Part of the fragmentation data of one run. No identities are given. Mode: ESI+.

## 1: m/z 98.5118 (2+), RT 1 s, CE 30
mz_array <- c(55.055, 57.935, 70.065, 71.050, 72.937, 79.054, 81.070, 87.004, 113.963, 131.974)
intensity_array <- c(14, 16, 14, 13, 26, 31, 100, 17, 24, 11)

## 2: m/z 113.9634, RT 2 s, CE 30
mz_array <- c(68.507, 73.683, 73.879, 78.686, 79.111, 81.334, 84.413, 88.670, 97.426)
intensity_array <- c(100, 18, 17, 18, 18, 18, 18, 17, 55)

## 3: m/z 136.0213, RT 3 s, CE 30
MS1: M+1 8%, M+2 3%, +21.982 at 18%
mz_array <- c(71.246, 75.107, 76.050, 97.425, 136.021)
intensity_array <- c(19, 19, 18, 17, 100)

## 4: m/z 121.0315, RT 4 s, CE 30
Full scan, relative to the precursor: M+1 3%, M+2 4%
mz_array <- c(82.810, 82.883, 92.208, 95.663, 98.872)
intensity_array <- c(85, 89, 86, 92, 100)

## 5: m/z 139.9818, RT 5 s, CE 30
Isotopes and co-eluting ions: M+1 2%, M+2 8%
mz_array <- c(116.966, 139.982)
intensity_array <- c(100, 67)

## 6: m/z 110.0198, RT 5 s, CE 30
mz_array <- c(52.822, 63.703, 70.047, 84.026, 87.609)
intensity_array <- c(56, 47, 100, 52, 52)

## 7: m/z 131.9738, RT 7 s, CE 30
mz_array <- c(72.938, 79.065, 86.096, 113.963, 131.974)
intensity_array <- c(85, 64, 80, 100, 89)

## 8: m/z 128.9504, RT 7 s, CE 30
mz_array <- c(50.439, 62.144, 65.506, 70.801, 83.562, 87.122, 125.949)
intensity_array <- c(84, 83, 85, 100, 75, 80, 90)

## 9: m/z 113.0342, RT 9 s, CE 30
mz_array <- c(79.396, 87.844)
intensity_array <- c(85, 100)

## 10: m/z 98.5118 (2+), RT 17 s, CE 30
mz_array <- c(55.055, 57.935, 70.066, 72.938, 79.054, 81.070, 87.004, 90.948, 113.963, 131.974)
intensity_array <- c(11, 17, 15, 24, 27, 100, 17, 10, 21, 21)

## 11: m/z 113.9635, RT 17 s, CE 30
mz_array <- c(50.968, 76.182)
intensity_array <- c(100, 97)

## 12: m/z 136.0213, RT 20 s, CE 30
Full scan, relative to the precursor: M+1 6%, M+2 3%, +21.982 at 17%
mz_array <- c(53.927, 61.646, 136.022)
intensity_array <- c(13, 17, 100)

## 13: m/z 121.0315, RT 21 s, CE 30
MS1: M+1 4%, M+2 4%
mz_array <- c(54.678, 70.798, 71.283, 88.823)
intensity_array <- c(54, 100, 52, 55)

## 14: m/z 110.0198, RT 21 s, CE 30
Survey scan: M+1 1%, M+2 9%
mz_array <- c(50.624, 53.602, 70.163)
intensity_array <- c(100, 96, 78)

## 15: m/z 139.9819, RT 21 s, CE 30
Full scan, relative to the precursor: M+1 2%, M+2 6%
mz_array <- c(70.045, 70.048, 116.966, 139.982)
intensity_array <- c(22, 25, 100, 86)

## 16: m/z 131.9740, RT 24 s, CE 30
mz_array <- c(70.930, 72.938, 75.587, 85.631)
intensity_array <- c(90, 100, 79, 75)

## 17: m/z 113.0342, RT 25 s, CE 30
mz_array <- c(58.434, 74.563)
intensity_array <- c(100, 99)

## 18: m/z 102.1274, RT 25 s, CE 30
mz_array <- c(50.049, 74.052, 78.368)
intensity_array <- c(99, 99, 100)

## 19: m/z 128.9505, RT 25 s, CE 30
mz_array <- c(59.678, 96.290, 104.604)
intensity_array <- c(83, 100, 88)

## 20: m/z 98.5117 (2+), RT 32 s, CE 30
mz_array <- c(53.039, 57.935, 71.050, 72.938, 79.054, 81.070, 87.004, 88.004, 90.947, 113.963)
intensity_array <- c(8, 12, 7, 26, 23, 100, 10, 7, 11, 17)

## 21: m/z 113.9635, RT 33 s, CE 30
mz_array <- c(60.175, 68.848, 93.614, 93.701)
intensity_array <- c(94, 96, 97, 100)

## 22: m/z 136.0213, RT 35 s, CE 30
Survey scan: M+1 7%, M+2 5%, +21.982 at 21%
mz_array <- c(65.559, 70.538, 71.291, 73.713, 76.667, 97.427, 136.021)
intensity_array <- c(15, 17, 19, 15, 18, 21, 100)

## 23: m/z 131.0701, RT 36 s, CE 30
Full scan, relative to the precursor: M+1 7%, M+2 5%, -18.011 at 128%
mz_array <- c(50.792, 52.571, 64.436, 69.946, 80.442, 80.977, 128.323)
intensity_array <- c(80, 92, 94, 100, 84, 78, 90)

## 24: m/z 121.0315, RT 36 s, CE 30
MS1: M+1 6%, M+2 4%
mz_array <- c(70.797, 81.404, 83.184, 84.811, 88.213)
intensity_array <- c(100, 81, 81, 97, 73)

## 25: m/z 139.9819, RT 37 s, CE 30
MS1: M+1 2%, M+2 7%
mz_array <- c(55.044, 80.945, 116.965, 139.982)
intensity_array <- c(11, 15, 100, 60)

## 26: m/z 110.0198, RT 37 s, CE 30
mz_array <- c(69.081, 87.012, 97.261)
intensity_array <- c(80, 100, 100)

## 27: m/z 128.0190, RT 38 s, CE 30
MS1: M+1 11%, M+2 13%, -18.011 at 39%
mz_array <- c(60.341, 91.564, 100.024)
intensity_array <- c(80, 100, 91)

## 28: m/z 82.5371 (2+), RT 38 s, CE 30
mz_array <- c(71.029, 71.530, 72.028, 80.035, 80.535, 82.537, 91.542, 94.045, 100.024, 118.035)
intensity_array <- c(100, 14, 5, 36, 5, 27, 5, 5, 22, 10)

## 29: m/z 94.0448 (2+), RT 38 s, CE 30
mz_array <- c(68.050, 71.029, 71.530, 72.028, 80.035, 82.537, 91.001, 91.999, 100.024, 148.969)
intensity_array <- c(8, 100, 11, 7, 43, 28, 13, 10, 10, 14)

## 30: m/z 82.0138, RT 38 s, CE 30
mz_array <- c(56.965, 62.024, 71.029, 80.035, 82.014)
intensity_array <- c(7, 4, 100, 33, 3)

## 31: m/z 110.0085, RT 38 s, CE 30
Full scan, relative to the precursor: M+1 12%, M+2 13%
mz_array <- c(54.596, 55.458, 65.530, 70.608, 83.815, 97.425)
intensity_array <- c(90, 86, 100, 81, 95, 85)

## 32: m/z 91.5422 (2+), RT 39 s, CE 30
mz_array <- c(65.039, 80.035, 98.007, 100.024, 101.025, 117.959, 118.035, 123.040, 136.045, 141.051)
intensity_array <- c(13, 25, 9, 100, 16, 12, 68, 12, 27, 9)

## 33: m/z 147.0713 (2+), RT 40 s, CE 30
mz_array <- c(82.053, 83.060, 84.081, 93.045, 101.558, 110.071, 115.555, 124.068, 130.086, 156.077)
intensity_array <- c(30, 10, 100, 6, 38, 99, 8, 14, 33, 17)

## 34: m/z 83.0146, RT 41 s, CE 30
mz_array <- c(56.050, 62.024, 71.030, 72.028, 80.035, 81.033)
intensity_array <- c(2, 4, 100, 20, 38, 7)

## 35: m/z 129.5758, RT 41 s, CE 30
mz_array <- c(53.551, 61.692, 84.081, 93.555, 101.238, 111.998)
intensity_array <- c(12, 12, 100, 13, 13, 11)

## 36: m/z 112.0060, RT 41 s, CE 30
mz_array <- c(60.008, 75.489, 83.837)
intensity_array <- c(90, 100, 90)

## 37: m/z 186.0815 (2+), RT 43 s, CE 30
mz_array <- c(81.034, 84.044, 84.081, 88.022, 97.028, 110.071, 120.060, 120.562, 156.077, 210.087)
intensity_array <- c(9, 24, 10, 11, 14, 68, 100, 9, 60, 9)

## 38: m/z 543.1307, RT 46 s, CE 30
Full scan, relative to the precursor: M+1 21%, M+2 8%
mz_array <- c(60.345, 60.348, 381.127, 543.128)
intensity_array <- c(1, 6, 1, 100)

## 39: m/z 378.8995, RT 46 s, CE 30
mz_array <- c(217.068)
intensity_array <- c(100)

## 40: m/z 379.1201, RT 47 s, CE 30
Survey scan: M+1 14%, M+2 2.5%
mz_array <- c(217.068, 379.120)
intensity_array <- c(4, 100)

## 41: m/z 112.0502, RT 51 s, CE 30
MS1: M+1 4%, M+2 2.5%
mz_array <- c(59.521, 65.405, 69.255, 97.423)
intensity_array <- c(36, 38, 100, 78)

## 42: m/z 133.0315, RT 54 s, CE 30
mz_array <- c(61.011, 66.966, 70.074, 71.088, 86.097, 87.026, 87.100)
intensity_array <- c(3, 3, 3, 4, 25, 4, 100)

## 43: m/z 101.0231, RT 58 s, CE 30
mz_array <- c(51.635, 52.821, 59.501, 70.353)
intensity_array <- c(93, 88, 95, 100)

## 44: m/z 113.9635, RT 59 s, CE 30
mz_array <- c(51.745, 52.911, 66.980)
intensity_array <- c(91, 100, 98)

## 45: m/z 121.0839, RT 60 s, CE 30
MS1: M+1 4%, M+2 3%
mz_array <- c(50.806, 66.552, 69.594, 69.597, 72.084, 97.424, 102.370)
intensity_array <- c(48, 50, 60, 93, 47, 100, 50)

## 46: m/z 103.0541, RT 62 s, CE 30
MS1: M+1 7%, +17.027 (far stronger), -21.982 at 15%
mz_array <- c(51.978, 61.626, 69.368, 97.426)
intensity_array <- c(38, 28, 100, 48)

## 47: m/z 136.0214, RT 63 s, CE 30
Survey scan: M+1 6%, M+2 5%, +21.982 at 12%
mz_array <- c(83.465, 99.932, 114.604, 130.129, 136.021)
intensity_array <- c(13, 15, 15, 14, 100)

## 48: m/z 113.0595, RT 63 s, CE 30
mz_array <- c(112.585)
intensity_array <- c(100)

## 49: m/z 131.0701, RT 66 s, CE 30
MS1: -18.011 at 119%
mz_array <- c(70.663, 86.096, 100.934)
intensity_array <- c(86, 100, 62)

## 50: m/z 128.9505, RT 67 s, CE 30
mz_array <- c(85.213, 91.516, 97.425, 126.086)
intensity_array <- c(93, 87, 100, 93)

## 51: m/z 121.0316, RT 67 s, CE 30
mz_array <- c(52.996, 55.643, 68.739, 85.237, 86.434, 97.423)
intensity_array <- c(29, 37, 100, 33, 37, 54)

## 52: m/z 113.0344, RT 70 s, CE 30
mz_array <- c(54.308, 57.512, 63.697, 80.305, 110.975)
intensity_array <- c(82, 100, 97, 83, 87)

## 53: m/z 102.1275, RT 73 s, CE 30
mz_array <- c(61.945, 63.249, 70.339, 78.408)
intensity_array <- c(69, 68, 100, 73)

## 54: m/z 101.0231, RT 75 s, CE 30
mz_array <- c(51.272, 52.100, 60.068, 68.242, 97.423, 97.429)
intensity_array <- c(16, 20, 16, 100, 64, 21)

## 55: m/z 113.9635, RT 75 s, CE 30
mz_array <- c(62.642, 69.734, 80.181, 95.731, 97.424, 97.975, 99.175)
intensity_array <- c(53, 100, 49, 48, 71, 54, 49)

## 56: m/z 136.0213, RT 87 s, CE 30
mz_array <- c(91.054, 98.931, 136.022)
intensity_array <- c(38, 16, 100)

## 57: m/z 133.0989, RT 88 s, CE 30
mz_array <- c(70.074, 74.938, 86.096, 87.100)
intensity_array <- c(10, 2, 26, 100)

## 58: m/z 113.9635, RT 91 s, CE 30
mz_array <- c(54.031, 63.798, 70.784)
intensity_array <- c(86, 90, 100)

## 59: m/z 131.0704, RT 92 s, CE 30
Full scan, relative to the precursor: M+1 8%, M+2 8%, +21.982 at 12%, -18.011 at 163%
mz_array <- c(86.096)
intensity_array <- c(100)

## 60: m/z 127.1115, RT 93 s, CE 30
mz_array <- c(58.540, 71.630)
intensity_array <- c(90, 100)

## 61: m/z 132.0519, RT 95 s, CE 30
mz_array <- c(50.893, 53.578, 64.602, 67.309, 70.931, 70.935, 80.335, 86.097, 107.325)
intensity_array <- c(3, 3, 2, 3, 2, 4, 3, 100, 2)

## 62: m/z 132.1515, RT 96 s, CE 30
mz_array <- c(51.337, 68.664, 68.668, 70.099, 80.011, 86.096, 94.811, 97.421, 97.427)
intensity_array <- c(3, 7, 6, 3, 3, 100, 3, 4, 7)

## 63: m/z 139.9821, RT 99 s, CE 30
mz_array <- c(51.352, 57.460, 68.752, 79.089, 97.425, 116.966, 136.593, 139.982)
intensity_array <- c(18, 19, 95, 20, 63, 100, 24, 70)

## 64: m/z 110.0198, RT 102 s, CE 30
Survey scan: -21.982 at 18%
mz_array <- c(50.345, 82.145)
intensity_array <- c(100, 92)

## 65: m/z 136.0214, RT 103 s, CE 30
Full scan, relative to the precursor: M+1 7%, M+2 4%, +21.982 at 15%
mz_array <- c(57.206, 59.800, 70.698, 87.676, 97.423, 111.599, 112.611, 136.021)
intensity_array <- c(18, 18, 22, 19, 23, 23, 17, 100)

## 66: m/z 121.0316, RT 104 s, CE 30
mz_array <- c(52.202, 69.893, 70.919, 74.417, 78.452, 92.401, 96.810, 99.815)
intensity_array <- c(100, 85, 92, 91, 91, 83, 87, 88)

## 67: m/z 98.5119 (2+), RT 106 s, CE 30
mz_array <- c(55.055, 57.935, 70.066, 71.050, 72.937, 79.054, 81.070, 87.004, 113.963, 131.975)
intensity_array <- c(12, 19, 15, 15, 26, 15, 100, 19, 14, 16)

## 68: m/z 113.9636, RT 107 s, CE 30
mz_array <- c(53.213, 70.783, 74.021, 76.414, 80.627, 96.790)
intensity_array <- c(68, 100, 77, 66, 59, 53)

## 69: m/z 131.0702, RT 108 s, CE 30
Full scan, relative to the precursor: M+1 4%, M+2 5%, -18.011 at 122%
mz_array <- c(54.579, 77.974, 86.096, 97.425, 116.850)
intensity_array <- c(59, 68, 100, 82, 69)

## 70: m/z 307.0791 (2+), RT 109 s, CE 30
mz_array <- c(70.121, 97.028, 136.062, 139.039, 152.057, 153.040, 163.038, 173.128, 174.131, 348.071)
intensity_array <- c(3, 16, 72, 13, 100, 6, 3, 3, 4, 6)

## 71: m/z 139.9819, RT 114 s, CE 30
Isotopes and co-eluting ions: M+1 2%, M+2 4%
mz_array <- c(50.175, 50.739, 60.110, 66.802, 80.594, 107.791, 110.849, 116.966, 139.982)
intensity_array <- c(23, 20, 25, 21, 20, 25, 21, 100, 92)

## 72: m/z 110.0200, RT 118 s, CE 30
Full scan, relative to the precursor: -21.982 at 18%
mz_array <- c(68.969, 89.371, 90.958, 94.916, 97.426)
intensity_array <- c(100, 34, 34, 31, 76)

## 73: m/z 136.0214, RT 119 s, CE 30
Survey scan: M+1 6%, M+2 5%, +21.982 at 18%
mz_array <- c(70.734, 83.502, 83.667, 95.224, 106.598, 126.837, 128.218, 136.022)
intensity_array <- c(24, 16, 17, 16, 15, 18, 18, 100)

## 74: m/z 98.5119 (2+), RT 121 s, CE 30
mz_array <- c(55.055, 57.935, 68.662, 70.066, 71.050, 72.937, 79.054, 81.070, 87.004, 113.963)
intensity_array <- c(16, 17, 25, 14, 15, 30, 31, 100, 23, 26)

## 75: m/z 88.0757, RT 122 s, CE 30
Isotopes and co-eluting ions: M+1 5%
mz_array <- c(70.065, 88.076)
intensity_array <- c(3, 100)

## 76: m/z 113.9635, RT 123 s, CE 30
mz_array <- c(59.292, 68.273, 68.713, 70.781)
intensity_array <- c(79, 100, 90, 91)

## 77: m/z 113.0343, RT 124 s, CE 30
mz_array <- c(70.418, 70.934, 76.991)
intensity_array <- c(92, 100, 97)

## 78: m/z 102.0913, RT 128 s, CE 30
mz_array <- c(59.500, 60.419, 71.413, 97.425)
intensity_array <- c(92, 96, 100, 99)

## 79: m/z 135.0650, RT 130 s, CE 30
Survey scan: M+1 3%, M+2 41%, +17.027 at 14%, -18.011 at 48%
mz_array <- c(95.476, 100.038, 101.023)
intensity_array <- c(88, 100, 85)

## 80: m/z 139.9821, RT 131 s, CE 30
mz_array <- c(68.295, 70.867, 97.425, 116.966, 121.913, 133.421, 139.982)
intensity_array <- c(100, 12, 52, 65, 11, 13, 59)

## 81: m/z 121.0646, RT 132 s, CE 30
mz_array <- c(52.205, 62.959, 70.937, 118.681, 118.760)
intensity_array <- c(99, 72, 100, 74, 76)

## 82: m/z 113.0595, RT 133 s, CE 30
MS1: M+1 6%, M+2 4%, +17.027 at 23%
mz_array <- c(77.690)
intensity_array <- c(100)

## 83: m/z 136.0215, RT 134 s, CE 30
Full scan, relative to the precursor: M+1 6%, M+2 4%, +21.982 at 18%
mz_array <- c(64.240, 75.272, 84.812, 90.818, 117.494, 136.021)
intensity_array <- c(18, 22, 18, 18, 18, 100)

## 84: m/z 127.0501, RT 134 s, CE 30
mz_array <- c(51.159, 66.318, 70.381, 72.659, 78.084, 120.177)
intensity_array <- c(93, 77, 85, 77, 76, 100)

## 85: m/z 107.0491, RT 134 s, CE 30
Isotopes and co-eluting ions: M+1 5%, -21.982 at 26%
mz_array <- c(54.973, 82.969, 92.879, 93.065)
intensity_array <- c(96, 96, 89, 100)

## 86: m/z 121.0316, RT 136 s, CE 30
mz_array <- c(65.873, 80.132, 92.154)
intensity_array <- c(86, 91, 100)

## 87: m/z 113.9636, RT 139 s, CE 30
mz_array <- c(60.910, 65.162, 70.411)
intensity_array <- c(50, 46, 100)

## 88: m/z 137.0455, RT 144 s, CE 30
mz_array <- c(56.807, 65.634, 79.971, 92.151, 108.703, 115.488, 137.045)
intensity_array <- c(33, 39, 31, 33, 31, 33, 100)

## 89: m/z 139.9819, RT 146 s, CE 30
mz_array <- c(55.523, 77.824, 92.790, 116.966, 139.982)
intensity_array <- c(13, 13, 14, 100, 83)

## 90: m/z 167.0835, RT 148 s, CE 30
mz_array <- c(104.057, 120.081, 121.084, 132.052)
intensity_array <- c(3, 15, 100, 3)

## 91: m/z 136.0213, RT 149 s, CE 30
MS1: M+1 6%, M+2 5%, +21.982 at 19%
mz_array <- c(61.765, 69.125, 74.999, 97.421, 97.427, 97.833, 136.022)
intensity_array <- c(15, 55, 18, 22, 30, 15, 100)

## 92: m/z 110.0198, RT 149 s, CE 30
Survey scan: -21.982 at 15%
mz_array <- c(53.494, 70.934, 73.022, 76.339, 105.320)
intensity_array <- c(57, 100, 58, 60, 77)

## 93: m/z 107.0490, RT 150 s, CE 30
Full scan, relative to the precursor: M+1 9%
mz_array <- c(97.621, 105.101)
intensity_array <- c(100, 89)

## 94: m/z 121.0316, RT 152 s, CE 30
mz_array <- c(54.177, 66.726, 69.950, 92.298, 97.424, 112.984)
intensity_array <- c(51, 46, 100, 52, 72, 46)

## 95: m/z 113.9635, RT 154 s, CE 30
mz_array <- c(60.317, 66.298, 69.132, 97.422, 97.427)
intensity_array <- c(61, 55, 100, 67, 71)

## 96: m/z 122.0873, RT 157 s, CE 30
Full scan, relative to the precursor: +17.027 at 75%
mz_array <- c(52.539, 69.800)
intensity_array <- c(100, 100)

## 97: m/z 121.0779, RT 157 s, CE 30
mz_array <- c(51.303, 56.877, 61.039, 89.281, 102.055, 102.717, 118.795)
intensity_array <- c(97, 98, 95, 100, 99, 94, 99)

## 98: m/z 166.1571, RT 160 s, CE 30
mz_array <- c(103.054, 120.081, 121.084, 131.049)
intensity_array <- c(4, 100, 4, 3)

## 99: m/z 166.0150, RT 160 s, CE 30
mz_array <- c(103.054, 120.081, 121.084, 131.049)
intensity_array <- c(3, 100, 3, 3)

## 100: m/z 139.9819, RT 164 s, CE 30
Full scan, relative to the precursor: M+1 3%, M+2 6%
mz_array <- c(98.907, 116.966, 136.140, 139.982)
intensity_array <- c(21, 100, 17, 92)

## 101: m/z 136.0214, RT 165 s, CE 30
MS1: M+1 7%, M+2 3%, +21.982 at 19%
mz_array <- c(68.146, 69.616, 74.340, 136.021)
intensity_array <- c(20, 17, 15, 100)

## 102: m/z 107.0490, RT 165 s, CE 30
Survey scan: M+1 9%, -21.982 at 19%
mz_array <- c(51.430, 70.807, 92.394)
intensity_array <- c(88, 90, 100)

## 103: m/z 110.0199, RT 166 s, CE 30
mz_array <- c(70.936, 78.984)
intensity_array <- c(100, 83)

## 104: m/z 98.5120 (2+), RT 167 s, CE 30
mz_array <- c(55.055, 57.935, 70.066, 71.050, 72.938, 79.054, 81.070, 87.004, 113.964, 131.974)
intensity_array <- c(13, 14, 14, 10, 23, 35, 100, 13, 15, 10)

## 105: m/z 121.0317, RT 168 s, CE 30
mz_array <- c(56.667, 57.401, 62.587, 67.342, 79.333, 82.786)
intensity_array <- c(100, 84, 75, 82, 77, 84)

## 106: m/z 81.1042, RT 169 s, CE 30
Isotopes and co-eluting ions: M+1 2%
mz_array <- c(53.039, 56.965, 65.994, 79.054, 81.104)
intensity_array <- c(10, 5, 2, 23, 100)

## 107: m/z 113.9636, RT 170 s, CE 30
mz_array <- c(50.599, 70.935, 93.660, 95.407)
intensity_array <- c(92, 92, 85, 100)

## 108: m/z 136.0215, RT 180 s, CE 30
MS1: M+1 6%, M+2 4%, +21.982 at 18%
mz_array <- c(50.363, 70.734, 114.304, 136.022)
intensity_array <- c(22, 21, 17, 100)

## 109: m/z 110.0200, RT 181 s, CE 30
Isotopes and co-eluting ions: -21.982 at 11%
mz_array <- c(51.394, 74.035, 91.610, 103.553)
intensity_array <- c(73, 87, 100, 79)

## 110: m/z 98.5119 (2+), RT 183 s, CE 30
mz_array <- c(55.055, 57.935, 70.066, 71.049, 72.937, 79.054, 81.070, 87.004, 113.964, 131.974)
intensity_array <- c(11, 14, 9, 12, 18, 30, 100, 11, 11, 11)

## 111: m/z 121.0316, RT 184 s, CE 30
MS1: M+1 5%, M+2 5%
mz_array <- c(64.242, 71.572, 72.580, 90.479)
intensity_array <- c(88, 91, 89, 100)

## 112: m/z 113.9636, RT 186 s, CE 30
mz_array <- c(60.169, 68.003, 69.133, 80.945, 97.425, 97.844, 99.681)
intensity_array <- c(37, 35, 100, 39, 60, 37, 35)

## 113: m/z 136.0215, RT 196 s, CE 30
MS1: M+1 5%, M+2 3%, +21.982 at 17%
mz_array <- c(68.745, 82.994, 91.690, 92.422, 97.425, 136.022)
intensity_array <- c(54, 13, 12, 13, 26, 100)

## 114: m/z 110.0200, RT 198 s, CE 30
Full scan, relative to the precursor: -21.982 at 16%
mz_array <- c(68.221, 68.225, 93.941, 97.424)
intensity_array <- c(91, 100, 24, 90)

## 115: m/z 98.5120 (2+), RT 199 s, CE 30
mz_array <- c(55.055, 57.935, 71.049, 72.937, 79.054, 81.070, 87.004, 90.947, 113.963, 131.974)
intensity_array <- c(10, 17, 11, 15, 29, 100, 15, 11, 10, 10)

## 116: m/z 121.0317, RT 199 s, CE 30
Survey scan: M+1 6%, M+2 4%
mz_array <- c(50.257, 51.688, 52.172, 62.850, 71.213, 80.920, 111.568)
intensity_array <- c(100, 90, 82, 92, 78, 87, 96)

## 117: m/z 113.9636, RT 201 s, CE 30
mz_array <- c(70.571, 97.424, 108.374)
intensity_array <- c(100, 73, 79)

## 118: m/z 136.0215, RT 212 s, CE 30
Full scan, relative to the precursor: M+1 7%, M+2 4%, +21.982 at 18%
mz_array <- c(61.941, 73.096, 87.888, 127.007, 136.021)
intensity_array <- c(17, 16, 15, 15, 100)

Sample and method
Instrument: Thermo Scientific Q Exactive Plus
